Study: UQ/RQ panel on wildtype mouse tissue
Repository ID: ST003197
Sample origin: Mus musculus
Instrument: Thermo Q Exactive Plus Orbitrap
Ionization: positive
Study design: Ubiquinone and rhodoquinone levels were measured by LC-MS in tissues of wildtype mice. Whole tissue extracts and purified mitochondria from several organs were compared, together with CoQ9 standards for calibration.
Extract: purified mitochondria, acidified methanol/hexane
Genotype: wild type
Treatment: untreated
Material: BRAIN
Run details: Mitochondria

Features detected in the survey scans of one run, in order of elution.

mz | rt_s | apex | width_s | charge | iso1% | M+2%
716.551 | 280 | 5.1e4 | 7 | - | - | -
856.705 | 280 | 4.6e4 | 4 | - | - | -
622.577 | 280 | 4.2e4 | 5 | - | - | -
640.586 | 280 | 3.8e4 | 2 | - | - | -
922.595 | 280 | 3.6e4 | 4 | - | - | -
773.595 | 280 | 3.4e4 | 6 | - | - | -
883.710 | 280 | 2.9e4 | 6 | - | - | -
778.695 | 281 | 1.1e5 | 5 | - | - | -
629.565 | 281 | 7.7e4 | 3 | - | - | -
873.750 | 281 | 7.5e4 | 5 | - | - | -
923.609 | 281 | 4.8e4 | 5 | - | - | -
642.503 | 281 | 4.6e4 | 10 | - | - | -
607.559 | 281 | 3.0e4 | 5 | - | - | -
872.719 | 282 | 1.2e5 | 4 | - | - | -
893.699 | 282 | 1.1e5 | 7 | - | - | -
868.655 | 282 | 9.0e4 | 5 | 1 | 47 | -
644.586 | 282 | 7.7e4 | 5 | - | - | -
774.445 | 282 | 7.2e4 | 13 | - | - | -
690.514 | 282 | 4.8e4 | 2 | - | - | -
676.611 | 282 | 9.7e4 | 5 | - | - | -
621.440 | 282 | 6.8e4 | 7 | - | - | -
977.767 | 282 | 5.3e4 | 6 | - | - | -
600.605 | 282 | 3.7e4 | 4 | - | - | -
817.459 | 283 | 1.4e5 | 10 | - | - | -
766.535 | 283 | 1.3e5 | 12 | - | - | -
766.378 | 283 | 9.4e4 | 5 | - | - | -
754.560 | 283 | 7.6e4 | 5 | - | - | -
600.471 | 283 | 7.0e4 | 310 | - | - | -
767.526 | 283 | 6.3e4 | 4 | - | - | -
694.488 | 283 | 5.2e4 | 6 | - | - | -
779.564 | 283 | 5.1e4 | 2 | - | - | -
790.577 | 283 | 5.0e4 | 5 | - | - | -
669.418 | 283 | 4.9e4 | 10 | - | - | -
706.498 | 283 | 1.1e5 | 6 | 1 | 60 | -
838.557 | 283 | 1.0e5 | 5 | - | - | -
916.715 | 283 | 9.8e4 | 4 | 1 | 69 | -
681.677 | 283 | 7.8e4 | 5 | - | - | -
650.639 | 283 | 7.7e4 | 3 | - | - | -
796.376 | 283 | 6.5e4 | 3 | - | - | -
746.560 | 283 | 5.5e4 | 25 | - | - | -
773.578 | 283 | 4.7e4 | 5 | - | - | -
810.365 | 283 | 3.9e4 | 4 | - | - | -
670.415 | 283 | 3.8e4 | 2 | - | - | -
729.550 | 283 | 3.8e4 | 3 | - | - | -
797.378 | 284 | 1.3e5 | 5 | 1 | 70 | 44
681.288 | 284 | 9.9e4 | 4 | - | - | -
633.414 | 284 | 8.8e4 | 5 | - | - | -
606.384 | 284 | 5.5e4 | 3 | - | - | -
608.293 | 284 | 5.3e4 | 4 | - | - | -
666.342 | 284 | 5.1e4 | 3 | - | - | -
861.494 | 284 | 4.3e4 | 13 | - | - | -
839.704 | 284 | 4.2e4 | 5 | - | - | -
702.524 | 284 | 4.1e4 | 3 | - | - | -
849.621 | 285 | 9.9e4 | 6 | - | - | -
767.380 | 285 | 5.2e4 | 3 | - | - | -
606.580 | 285 | 4.9e4 | 4 | - | - | -
749.533 | 285 | 4.1e4 | 8 | - | - | -
775.561 | 285 | 1.3e5 | 4 | - | - | -
920.737 | 285 | 9.5e4 | 10 | - | - | -
819.586 | 285 | 9.5e4 | 6 | - | - | -
634.446 | 285 | 8.0e4 | 4 | - | - | -
734.650 | 285 | 8.0e4 | 4 | 1 | 50 | -
768.552 | 285 | 6.8e4 | 5 | - | - | -
748.548 | 285 | 6.4e4 | 8 | - | - | -
786.595 | 285 | 5.7e4 | 10 | - | - | -
734.543 | 285 | 5.2e4 | 10 | - | - | -
802.677 | 285 | 5.2e4 | 11 | - | - | -
716.541 | 285 | 4.1e4 | 4 | - | - | -
832.666 | 286 | 1.3e5 | 12 | - | - | -
934.739 | 286 | 8.7e4 | 8 | - | - | -
948.745 | 286 | 4.4e4 | 4 | - | - | -
753.530 | 286 | 9.3e4 | 4 | - | - | -
647.460 | 286 | 9.3e4 | 2 | - | - | -
600.558 | 286 | 7.5e4 | 3 | 1 | 63 | -
808.682 | 286 | 7.2e4 | 2 | - | - | -
760.206 | 286 | 4.9e4 | 3 | - | - | -
636.599 | 286 | 4.9e4 | 3 | - | - | -
818.704 | 286 | 4.8e4 | 4 | - | - | -
876.644 | 286 | 4.2e4 | 5 | - | - | -
905.592 | 286 | 4.1e4 | 4 | - | - | -
688.518 | 286 | 3.9e4 | 3 | - | - | -
805.595 | 286 | 2.9e4 | 12 | - | - | -
756.644 | 287 | 9.5e4 | 4 | - | - | -
865.701 | 287 | 6.7e4 | 4 | - | - | -
827.697 | 287 | 6.2e4 | 3 | - | - | -
624.605 | 287 | 5.7e4 | 7 | - | - | -
952.782 | 287 | 5.5e4 | 4 | - | - | -
957.729 | 287 | 5.2e4 | 4 | - | - | -
921.750 | 287 | 5.2e4 | 14 | 1 | 76 | -
897.738 | 287 | 4.2e4 | 11 | - | - | -
923.606 | 287 | 3.6e4 | 7 | - | - | -
972.757 | 287 | 3.3e4 | 2 | - | - | -
761.583 | 288 | 1.2e5 | 6 | - | - | -
757.637 | 288 | 6.1e4 | 4 | 1 | 50 | -
613.476 | 288 | 5.8e4 | 4 | - | - | -
867.656 | 288 | 5.5e4 | 9 | - | - | -
716.637 | 288 | 5.3e4 | 3 | - | - | -
927.748 | 288 | 5.1e4 | 3 | - | - | -
722.658 | 288 | 5.1e4 | 9 | - | - | -
779.565 | 288 | 3.8e4 | 12 | - | - | -
699.596 | 288 | 3.6e4 | 3 | - | - | -
689.512 | 288 | 3.3e4 | 16 | - | - | -
956.744 | 288 | 3.0e4 | 3 | - | - | -
815.704 | 288 | 1.1e5 | 7 | - | - | -
642.593 | 288 | 1.0e5 | 5 | 1 | 61 | -
784.676 | 288 | 7.7e4 | 5 | - | - | -
614.479 | 288 | 5.4e4 | 10 | - | - | -
872.682 | 288 | 4.2e4 | 4 | - | - | -
743.632 | 288 | 4.0e4 | 3 | - | - | -
839.717 | 288 | 3.6e4 | 9 | - | - | -
810.568 | 288 | 3.4e4 | 13 | - | - | -
873.729 | 288 | 3.1e4 | 6 | - | - | -
639.493 | 288 | 2.7e4 | 2 | - | - | -
748.681 | 289 | 8.9e4 | 5 | 1 | 55 | 41
790.697 | 289 | 7.9e4 | 3 | 1 | 51 | -
760.572 | 289 | 5.8e4 | 15 | - | - | -
719.537 | 289 | 5.1e4 | 5 | - | - | -
742.628 | 289 | 5.0e4 | 6 | - | - | -
857.725 | 289 | 4.2e4 | 10 | - | - | -
735.531 | 289 | 4.1e4 | 4 | - | - | -
626.496 | 289 | 3.8e4 | 3 | - | - | -
601.455 | 289 | 3.0e4 | 13 | - | - | -
955.772 | 289 | 2.9e4 | 5 | - | - | -
826.702 | 289 | 9.9e4 | 12 | 1 | 62 | -
625.478 | 289 | 6.3e4 | 5 | - | - | -
621.445 | 289 | 5.7e4 | 295 | 1 | 22 | -
774.434 | 289 | 5.6e4 | 10 | - | - | -
915.728 | 289 | 4.8e4 | 3 | 1 | 87 | -
807.560 | 289 | 4.7e4 | 14 | - | - | -
638.611 | 289 | 4.5e4 | 4 | - | - | -
631.613 | 289 | 4.3e4 | 4 | - | - | -
658.505 | 289 | 4.0e4 | 52 | 1 | 51 | -
705.506 | 289 | 3.9e4 | 5 | - | - | -
986.753 | 289 | 3.9e4 | 6 | - | - | -
734.561 | 289 | 3.7e4 | 22 | - | - | -
943.749 | 289 | 3.7e4 | 7 | - | - | -
871.723 | 289 | 3.4e4 | 6 | - | - | -
667.641 | 289 | 3.1e4 | 27 | - | - | -
904.747 | 289 | 3.0e4 | 6 | - | - | -
677.470 | 290 | 1.2e5 | 4 | - | - | -
833.595 | 290 | 9.1e4 | 4 | - | - | -
849.704 | 290 | 5.9e4 | 4 | - | - | -
910.777 | 290 | 5.5e4 | 3 | - | - | -
902.702 | 290 | 5.2e4 | 7 | 1 | 76 | -
684.586 | 290 | 4.6e4 | 6 | - | - | -
688.502 | 290 | 4.0e4 | 2 | - | - | -
631.573 | 290 | 3.9e4 | 5 | - | - | -
938.792 | 290 | 3.7e4 | 4 | - | - | -
884.743 | 290 | 3.7e4 | 5 | - | - | -
919.727 | 290 | 3.4e4 | 2 | - | - | -
774.685 | 290 | 3.0e4 | 4 | - | - | -
727.618 | 290 | 2.9e4 | 9 | - | - | -
879.602 | 290 | 2.9e4 | 26 | - | - | -
811.703 | 291 | 1.1e5 | 4 | - | - | -
678.480 | 291 | 1.1e5 | 70 | - | - | -
694.499 | 291 | 8.7e4 | 3 | - | - | -
962.799 | 291 | 5.7e4 | 4 | - | - | -
912.743 | 291 | 3.6e4 | 9 | - | - | -
889.665 | 291 | 3.5e4 | 4 | - | - | -
858.676 | 291 | 8.6e4 | 4 | 1 | 58 | -
863.641 | 291 | 7.2e4 | 7 | - | - | -
703.544 | 291 | 5.2e4 | 7 | - | - | -
806.726 | 291 | 4.1e4 | 6 | - | - | -
706.639 | 291 | 3.9e4 | 5 | - | - | -
935.735 | 291 | 3.5e4 | 6 | - | - | -
913.736 | 291 | 3.5e4 | 7 | - | - | -
874.751 | 291 | 3.2e4 | 4 | - | - | -
841.710 | 291 | 3.0e4 | 12 | - | - | -
741.640 | 291 | 3.0e4 | 9 | - | - | -
627.488 | 292 | 1.2e5 | 2 | - | - | -
822.619 | 292 | 1.2e5 | 2 | - | - | -
628.499 | 292 | 9.0e4 | 11 | - | - | -
801.646 | 292 | 7.8e4 | 4 | - | - | -
700.555 | 292 | 7.4e4 | 4 | - | - | -
672.629 | 292 | 7.0e4 | 4 | 1 | 48 | 17
615.577 | 292 | 6.1e4 | 6 | - | - | -
744.592 | 292 | 5.5e4 | 6 | - | - | -
878.720 | 292 | 4.3e4 | 11 | - | - | -
958.730 | 292 | 3.5e4 | 2 | - | - | -
724.628 | 292 | 3.0e4 | 9 | - | - | -
781.590 | 292 | 2.7e4 | 3 | - | - | -
635.469 | 292 | 2.7e4 | 4 | - | - | -
927.720 | 293 | 1.2e5 | 4 | 1 | 69 | -
743.589 | 293 | 5.4e4 | 4 | - | - | -
844.693 | 293 | 5.0e4 | 4 | - | - | -
965.661 | 293 | 4.9e4 | 2 | - | - | -
856.727 | 293 | 4.8e4 | 10 | - | - | -
704.644 | 293 | 1.1e5 | 6 | 1 | 51 | -
791.676 | 293 | 6.9e4 | 4 | - | - | -
739.637 | 293 | 5.7e4 | 3 | 1 | 68 | -
895.730 | 293 | 5.2e4 | 8 | - | - | -
853.700 | 293 | 4.5e4 | 9 | - | - | -
914.714 | 293 | 4.2e4 | 2 | - | - | -
733.554 | 293 | 4.1e4 | 4 | - | - | -
726.469 | 293 | 3.6e4 | 6 | - | - | -
795.601 | 294 | 8.2e4 | 4 | - | - | -
870.714 | 294 | 4.1e4 | 4 | - | - | -
660.492 | 294 | 3.9e4 | 300 | - | - | -
836.549 | 294 | 3.4e4 | 9 | - | - | -
847.622 | 294 | 5.9e4 | 5 | - | - | -
838.728 | 294 | 4.0e4 | 4 | - | - | -
838.567 | 294 | 4.0e4 | 4 | - | - | -
754.562 | 294 | 3.6e4 | 9 | - | - | -
789.624 | 295 | 6.3e4 | 9 | - | - | -
630.457 | 295 | 5.7e4 | 6 | 1 | 36 | -
919.695 | 295 | 4.7e4 | 3 | - | - | -
762.702 | 295 | 4.3e4 | 5 | - | - | -
774.560 | 295 | 3.5e4 | 2 | - | - | -
924.611 | 295 | 3.5e4 | 3 | - | - | -
833.579 | 295 | 3.3e4 | 4 | - | - | -
606.584 | 295 | 3.3e4 | 6 | - | - | -
663.367 | 296 | 1.0e5 | 5 | - | - | -
865.631 | 296 | 7.8e4 | 2 | - | - | -
712.613 | 296 | 6.0e4 | 10 | - | - | -
698.601 | 296 | 5.4e4 | 10 | 1 | 67 | -
954.794 | 296 | 5.3e4 | 10 | 1 | 78 | 51
717.552 | 296 | 4.7e4 | 12 | - | - | -
933.724 | 296 | 4.7e4 | 4 | 1 | 78 | -
985.777 | 296 | 4.2e4 | 7 | - | - | -
804.719 | 296 | 4.2e4 | 4 | - | - | -
886.712 | 296 | 4.2e4 | 5 | - | - | -
819.583 | 296 | 9.5e4 | 5 | - | - | -
820.575 | 296 | 5.1e4 | 6 | - | - | -
656.607 | 296 | 4.8e4 | 7 | 1 | 57 | -
985.763 | 296 | 3.9e4 | 7 | - | - | -
816.668 | 297 | 4.8e4 | 10 | - | - | -
629.595 | 297 | 4.2e4 | 4 | - | - | -
722.668 | 297 | 3.3e4 | 20 | - | - | -
941.727 | 297 | 8.9e4 | 4 | - | - | -
811.704 | 297 | 7.8e4 | 17 | - | - | -
942.746 | 297 | 6.7e4 | 6 | - | - | -
783.588 | 297 | 5.8e4 | 4 | - | - | -
652.638 | 298 | 1.1e5 | 19 | 1 | 44 | -
604.518 | 298 | 9.1e4 | 9 | - | - | -
686.642 | 298 | 6.5e4 | 4 | - | - | -
842.701 | 298 | 4.9e4 | 18 | 1 | 77 | -
926.739 | 298 | 3.7e4 | 3 | - | - | -
962.784 | 298 | 3.4e4 | 8 | - | - | -
666.638 | 299 | 6.3e4 | 27 | - | - | -
856.711 | 299 | 5.0e4 | 10 | - | - | -
644.209 | 299 | 4.9e4 | 32 | - | - | -
864.271 | 299 | 4.8e4 | 2 | - | - | -
815.687 | 299 | 4.5e4 | 5 | - | - | -
791.531 | 299 | 3.4e4 | 4 | - | - | -
764.706 | 299 | 3.2e4 | 4 | - | - | -
633.454 | 299 | 2.8e4 | 5 | - | - | -
895.686 | 299 | 1.2e5 | 3 | - | - | -
922.776 | 299 | 4.3e4 | 12 | - | - | -
692.661 | 299 | 4.2e4 | 6 | - | - | -
748.553 | 299 | 3.7e4 | 5 | - | - | -
635.462 | 299 | 3.2e4 | 8 | - | - | -
774.580 | 299 | 3.2e4 | 7 | - | - | -
785.676 | 300 | 4.7e4 | 14 | - | - | -
718.667 | 300 | 4.2e4 | 6 | 1 | 67 | -
888.662 | 300 | 4.0e4 | 6 | - | - | -
844.726 | 300 | 3.9e4 | 9 | - | - | -
871.734 | 300 | 3.7e4 | 6 | - | - | -
708.664 | 300 | 3.4e4 | 6 | - | - | -
758.585 | 300 | 3.4e4 | 4 | - | - | -
694.655 | 300 | 3.1e4 | 9 | - | - | -
661.498 | 300 | 2.8e4 | 18 | - | - | -
647.459 | 300 | 9.3e4 | 4 | - | - | -
849.675 | 300 | 6.9e4 | 10 | - | - | -
726.630 | 300 | 6.9e4 | 7 | - | - | -
752.658 | 300 | 4.2e4 | 6 | - | - | -
642.509 | 300 | 3.9e4 | 18 | - | - | -
906.808 | 300 | 3.9e4 | 6 | - | - | -
782.688 | 300 | 3.4e4 | 14 | - | - | -
978.223 | 300 | 3.1e4 | 5 | - | - | -
653.508 | 300 | 2.7e4 | 6 | - | - | -
938.803 | 301 | 1.3e5 | 5 | 1 | 66 | -
943.751 | 301 | 1.0e5 | 9 | 1 | 79 | -
930.745 | 301 | 9.2e4 | 2 | - | - | -
900.736 | 301 | 7.9e4 | 7 | - | - | -
878.753 | 301 | 7.0e4 | 9 | - | - | -
964.835 | 301 | 6.9e4 | 3 | - | - | -
731.586 | 301 | 4.9e4 | 4 | - | - | -
965.808 | 301 | 4.6e4 | 4 | 1 | 69 | -
929.756 | 301 | 4.4e4 | 6 | - | - | -
879.771 | 301 | 4.1e4 | 4 | - | - | -
747.569 | 301 | 4.1e4 | 10 | - | - | -
858.686 | 301 | 4.0e4 | 7 | - | - | -
978.231 | 301 | 3.9e4 | 5 | - | - | -
655.485 | 301 | 3.3e4 | 2 | - | - | -
820.724 | 301 | 3.0e4 | 12 | - | - | -
750.690 | 301 | 2.9e4 | 7 | 1 | 59 | -
969.772 | 302 | 6.7e4 | 9 | 1 | 71 | 43
813.695 | 302 | 5.2e4 | 5 | - | - | -
692.655 | 302 | 4.8e4 | 11 | - | - | -
905.786 | 302 | 4.3e4 | 4 | - | - | -
886.733 | 302 | 4.0e4 | 9 | 1 | 60 | -
932.793 | 302 | 3.9e4 | 4 | - | - | -
923.784 | 302 | 3.9e4 | 19 | - | - | -
986.758 | 302 | 3.7e4 | 2 | - | - | -
776.699 | 302 | 3.2e4 | 5 | - | - | -
611.349 | 302 | 3.0e4 | 6 | - | - | -
631.113 | 302 | 1.3e5 | 4 | 1 | 51 | 48
910.720 | 302 | 8.4e4 | 9 | 1 | 81 | -
795.626 | 302 | 6.5e4 | 2 | - | - | -
935.722 | 302 | 5.9e4 | 11 | - | - | -
824.675 | 302 | 5.3e4 | 7 | - | - | -
736.682 | 302 | 5.2e4 | 9 | 1 | 52 | -
732.559 | 302 | 4.9e4 | 4 | - | - | -
678.645 | 302 | 4.8e4 | 4 | - | - | -
757.604 | 302 | 4.8e4 | 9 | - | - | -
861.472 | 302 | 3.9e4 | 10 | - | - | -
708.657 | 302 | 3.9e4 | 8 | - | - | -
610.391 | 302 | 3.9e4 | 4 | - | - | -
648.855 | 302 | 3.8e4 | 5 | - | - | -
618.613 | 302 | 3.5e4 | 6 | - | - | -
605.530 | 302 | 3.5e4 | 5 | - | - | -
767.532 | 302 | 3.0e4 | 84 | - | - | -
741.524 | 303 | 9.4e4 | 4 | - | - | -
742.517 | 303 | 8.6e4 | 4 | 1 | 58 | -
740.524 | 303 | 6.7e4 | 6 | - | - | -
823.649 | 303 | 6.4e4 | 8 | - | - | -
774.447 | 303 | 5.4e4 | 18 | - | - | -
693.678 | 303 | 5.1e4 | 4 | - | - | -
764.718 | 303 | 5.0e4 | 15 | - | - | -
835.576 | 303 | 4.3e4 | 4 | - | - | -
893.697 | 303 | 4.0e4 | 18 | - | - | -
993.684 | 303 | 3.9e4 | 4 | - | - | -
687.397 | 303 | 3.7e4 | 44 | - | - | -
648.404 | 303 | 3.7e4 | 3 | - | - | -
654.631 | 303 | 3.4e4 | 10 | - | - | -
810.562 | 303 | 3.3e4 | 14 | - | - | -
894.732 | 303 | 3.2e4 | 4 | - | - | -
955.739 | 304 | 1.4e5 | 5 | 1 | 64 | 30
798.632 | 304 | 1.3e5 | 6 | - | - | -
752.534 | 304 | 1.1e5 | 44 | 1 | 46 | 32
746.582 | 304 | 8.8e4 | 5 | - | - | -
642.604 | 304 | 8.1e4 | 6 | 1 | 44 | -
787.579 | 304 | 5.6e4 | 4 | - | - | -
937.750 | 304 | 5.2e4 | 8 | - | - | -
751.541 | 304 | 4.8e4 | 16 | - | - | -
696.654 | 304 | 4.1e4 | 14 | - | - | -
600.614 | 304 | 4.0e4 | 26 | 1 | 38 | -
791.540 | 304 | 3.9e4 | 11 | - | - | -
790.559 | 304 | 3.8e4 | 7 | - | - | -
749.543 | 304 | 3.5e4 | 5 | - | - | -
748.533 | 304 | 3.3e4 | 4 | - | - | -
879.577 | 304 | 3.3e4 | 6 | 1 | 81 | -
801.477 | 304 | 3.3e4 | 5 | 1 | 64 | -
735.699 | 304 | 2.7e4 | 9 | - | - | -
674.632 | 304 | 9.8e4 | 6 | 1 | 49 | -
768.674 | 304 | 8.4e4 | 4 | - | - | -
639.666 | 304 | 7.5e4 | 15 | - | - | -
942.731 | 304 | 7.0e4 | 2 | - | - | -
820.730 | 304 | 5.6e4 | 5 | 1 | 61 | -
778.561 | 304 | 5.2e4 | 7 | 1 | 79 | -
922.762 | 304 | 5.0e4 | 5 | - | - | -
843.704 | 304 | 4.3e4 | 9 | - | - | -
710.500 | 304 | 3.5e4 | 16 | - | - | -
780.569 | 304 | 3.4e4 | 10 | - | - | -
964.818 | 304 | 3.2e4 | 3 | - | - | -
756.655 | 304 | 3.1e4 | 4 | - | - | -
734.700 | 304 | 2.8e4 | 6 | - | - | -
826.153 | 304 | 2.7e4 | 5 | - | - | -
883.700 | 305 | 8.3e4 | 10 | - | - | -
927.736 | 305 | 5.8e4 | 18 | - | - | -
732.568 | 305 | 5.0e4 | 5 | - | - | -
897.743 | 305 | 4.9e4 | 22 | - | - | -
870.716 | 305 | 4.7e4 | 10 | - | - | -
869.719 | 305 | 4.2e4 | 19 | - | - | -
857.686 | 305 | 4.1e4 | 5 | - | - | -
784.682 | 305 | 4.1e4 | 6 | - | - | -
840.536 | 305 | 3.9e4 | 8 | - | - | -
628.604 | 305 | 3.8e4 | 155 | - | - | -
962.801 | 305 | 3.5e4 | 6 | - | - | -
704.515 | 305 | 3.2e4 | 9 | - | - | -
907.643 | 305 | 3.1e4 | 5 | - | - | -
601.456 | 305 | 3.0e4 | 14 | - | - | -
655.525 | 305 | 2.7e4 | 4 | - | - | -
829.675 | 305 | 1.1e5 | 4 | - | - | -
944.741 | 305 | 9.3e4 | 5 | 1 | 61 | -
909.716 | 305 | 9.3e4 | 9 | - | - | -
834.601 | 305 | 7.5e4 | 11 | - | - | -
902.702 | 305 | 6.3e4 | 9 | - | - | -
833.592 | 305 | 6.1e4 | 3 | - | - | -
936.748 | 305 | 5.3e4 | 4 | - | - | -
836.705 | 305 | 4.8e4 | 6 | 1 | 66 | -
871.722 | 305 | 4.7e4 | 10 | - | - | -
946.725 | 305 | 4.3e4 | 3 | - | - | -
879.764 | 305 | 4.2e4 | 16 | - | - | -
770.561 | 305 | 3.9e4 | 6 | - | - | -
669.420 | 305 | 3.9e4 | 23 | 1 | 40 | -
840.560 | 305 | 3.7e4 | 12 | - | - | -
933.679 | 305 | 3.6e4 | 11 | - | - | -
908.633 | 305 | 3.1e4 | 7 | - | - | -
854.717 | 305 | 3.1e4 | 4 | - | - | -
892.666 | 305 | 3.1e4 | 8 | - | - | -
834.230 | 305 | 3.1e4 | 6 | 1 | 65 | 55
703.528 | 305 | 2.9e4 | 15 | - | - | -
855.181 | 305 | 2.8e4 | 4 | - | - | -
644.601 | 306 | 7.9e4 | 6 | 1 | 50 | -
769.546 | 306 | 6.2e4 | 4 | - | - | -
931.790 | 306 | 4.2e4 | 5 | - | - | -
732.677 | 306 | 3.9e4 | 6 | 1 | 65 | -
904.767 | 307 | 9.7e4 | 10 | 1 | 53 | -
916.711 | 307 | 4.2e4 | 6 | - | - | -
